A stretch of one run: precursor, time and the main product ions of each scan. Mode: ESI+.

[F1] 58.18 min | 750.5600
(120.966 71); (164.008 162); (184.073 999); (185.077 318); (186.077 213); (187.081 35); (359.258 93); (361.273 77); (364.260 36); (387.289 228); (441.239 37); (587.537 59); (609.520 62); (707.498 241).

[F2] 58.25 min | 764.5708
(102.128 999); (125.000 14); (184.073 734); (185.077 186); (186.077 78); (378.277 15); (387.289 82).

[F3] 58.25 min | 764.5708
(184.021 999); (185.032 254); (186.006 151); (378.312 950); (379.269 35); (387.344 361); (392.351 56); (404.389 51); (406.306 137); (578.799 33); (579.690 266); (623.632 201); (663.530 128); (746.669 242).

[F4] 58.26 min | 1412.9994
(511.927 185); (761.143 132); (773.890 163); (809.212 142); (945.079 177); (1028.299 260); (1123.114 153); (1225.334 154); (1310.345 172); (1341.937 310); (1376.150 256); (1379.245 999); (1392.000 246); (1403.253 166).

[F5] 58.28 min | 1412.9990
(502.374 522); (623.854 943); (665.336 658); (678.765 590); (958.461 737); (1073.891 458); (1133.031 999); (1154.478 609); (1179.541 984); (1215.934 506); (1283.556 608); (1301.335 574); (1358.142 607); (1372.913 502).

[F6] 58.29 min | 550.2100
(221.060 313); (239.160 13); (265.262 11); (295.082 198); (355.089 12); (369.141 358); (443.112 232); (493.506 12); (517.160 45); (531.554 50); (533.144 999); (533.802 27).

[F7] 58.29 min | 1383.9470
(329.660 432); (566.956 646); (669.582 618); (680.499 516); (782.572 647); (977.169 417); (1021.050 999); (1095.051 845); (1209.775 423); (1240.640 698); (1287.853 942); (1296.279 632); (1309.755 722); (1335.346 700).

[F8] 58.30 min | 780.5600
(387.362 185); (388.373 365); (389.384 251); (390.340 70); (391.382 100); (392.386 679); (393.392 869); (394.423 386); (637.813 58); (638.727 115); (639.696 999); (721.690 42); (761.724 95); (762.835 354).

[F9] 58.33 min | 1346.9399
(267.701 362); (656.850 999); (657.778 302); (719.717 760); (751.708 263); (818.835 383); (982.311 658); (987.655 312); (1143.169 268); (1144.151 335); (1208.640 260); (1280.318 245); (1329.163 253); (1340.671 450).

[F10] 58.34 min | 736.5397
(184.073 999); (185.077 245); (186.077 87); (294.315 410); (295.318 432); (296.322 83); (327.065 38); (439.197 20); (440.199 16); (481.074 14); (495.268 44); (551.329 110); (607.390 105); (663.455 31).

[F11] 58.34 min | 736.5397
(184.027 374); (185.000 112); (186.105 36); (295.303 315); (296.343 99); (551.813 17); (607.441 43); (663.534 999); (664.637 42); (700.784 22); (701.822 17); (717.811 21); (718.860 51); (719.733 30).

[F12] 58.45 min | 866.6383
(184.040 999); (185.015 232); (186.120 77); (204.178 122); (506.428 147); (563.726 70); (598.343 68); (611.556 346); (681.745 545); (806.691 74); (830.674 55); (839.130 59); (848.842 219); (849.618 111).

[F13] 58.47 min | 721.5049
(184.059 999); (184.923 125); (368.034 16); (424.825 18); (446.457 22); (482.692 17); (496.519 11); (534.855 14); (540.148 12); (579.677 82); (580.680 469); (587.104 12); (643.410 18); (663.613 34).

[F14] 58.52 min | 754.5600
(361.329 135); (362.355 234); (363.319 175); (365.393 11); (390.402 16); (392.353 616); (393.359 999); (394.369 591); (613.663 603); (695.611 12); (711.784 13); (736.691 472); (737.389 22).

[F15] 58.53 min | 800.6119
(184.043 999); (184.849 31); (414.309 68); (489.407 19); (507.314 17); (637.624 14); (657.701 17); (659.684 153); (677.678 70); (741.595 103); (757.624 775); (758.535 16); (782.833 13).

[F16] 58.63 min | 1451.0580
(580.585 254); (607.798 374); (608.841 259); (703.862 343); (730.575 222); (826.883 249); (878.908 390); (930.155 233); (1301.333 233); (1365.833 244); (1367.172 999); (1391.332 239); (1400.372 324); (1406.250 480).

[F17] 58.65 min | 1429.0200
(629.679 256); (641.945 470); (766.890 342); (786.540 355); (788.814 999); (802.563 230); (813.786 338); (974.340 265); (1044.102 562); (1285.066 317); (1394.025 305); (1404.157 398); (1410.931 294); (1422.164 320).

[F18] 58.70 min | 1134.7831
(414.410 573); (498.560 475); (534.161 770); (605.662 497); (710.750 550); (812.062 462); (872.853 449); (886.742 604); (1022.943 926); (1074.442 617); (1102.000 558); (1103.169 563); (1117.194 999); (1118.139 710).

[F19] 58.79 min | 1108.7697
(255.259 342); (325.336 329); (402.412 326); (481.534 297); (499.556 693); (500.420 330); (503.517 350); (622.836 242); (822.698 333); (840.906 294); (892.953 478); (992.034 405); (1009.676 999); (1079.019 377).

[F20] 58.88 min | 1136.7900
(387.365 336); (389.379 546); (498.699 474); (502.672 334); (532.530 507); (540.766 561); (614.747 373); (752.806 606); (880.811 513); (904.965 343); (1063.040 434); (1090.957 663); (1093.164 350); (1119.053 999).

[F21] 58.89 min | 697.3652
(209.115 11); (305.329 197); (323.321 999); (324.187 20); (340.027 262); (566.696 122); (678.067 14); (678.746 16); (680.236 677); (681.051 19).

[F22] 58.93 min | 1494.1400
(181.143 32); (184.073 999); (185.076 50); (231.272 29); (265.252 48); (342.346 34); (495.250 48); (605.550 425); (606.554 600); (607.555 261); (1098.001 29); (1159.869 42); (1269.936 38); (1388.297 31).

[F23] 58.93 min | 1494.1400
(605.646 719); (606.661 999); (607.632 470); (745.251 13); (746.664 373); (747.674 615); (748.673 339); (788.845 18); (1353.236 18).

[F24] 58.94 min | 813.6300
(184.052 999); (185.028 200); (186.143 35); (628.685 104); (630.752 17); (753.629 53); (754.662 173); (795.043 10); (795.825 147).

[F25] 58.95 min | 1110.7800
(313.268 176); (498.489 843); (500.432 240); (502.273 267); (506.596 263); (623.768 217); (822.926 229); (878.026 240); (908.021 203); (934.957 208); (987.210 174); (1023.041 185); (1079.201 377); (1093.101 999).

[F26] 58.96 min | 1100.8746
(348.429 16); (366.370 269); (367.260 13); (380.404 180); (438.512 999); (495.411 13); (498.542 12); (551.403 25); (607.479 96); (663.546 436); (1082.974 37).

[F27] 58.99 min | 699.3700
(305.342 86); (306.356 50); (323.332 509); (324.328 277); (325.354 273); (340.107 124); (341.058 89); (342.036 159); (568.799 66); (573.528 12); (680.162 17); (681.189 164); (682.389 999); (683.311 20).

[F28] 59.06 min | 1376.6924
(734.497 300); (750.027 759); (791.911 611); (792.794 473); (810.894 999); (864.066 383); (1009.901 507); (1011.734 361); (1053.162 321); (1172.902 559); (1229.327 363); (1253.363 341); (1358.272 681); (1359.358 429).

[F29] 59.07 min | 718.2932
(183.994 592); (339.303 177); (340.402 231); (364.252 42); (378.295 979); (379.319 999); (380.300 124); (392.441 76); (393.433 82); (576.795 41); (577.609 939); (586.801 44); (699.699 402); (700.714 172).

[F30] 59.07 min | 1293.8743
(586.730 389); (604.624 826); (802.861 235); (826.768 362); (828.782 393); (910.125 266); (929.084 573); (1065.546 261); (1069.102 218); (1082.901 335); (1090.951 703); (1107.975 296); (1258.383 323); (1276.318 999).

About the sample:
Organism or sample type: Homo sapiens
Acquired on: LTQ Orbitrap Velos
Material: primary lung fibroblasts
Method: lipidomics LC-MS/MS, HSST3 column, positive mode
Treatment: mock infection (control)
Time: 24 h
Data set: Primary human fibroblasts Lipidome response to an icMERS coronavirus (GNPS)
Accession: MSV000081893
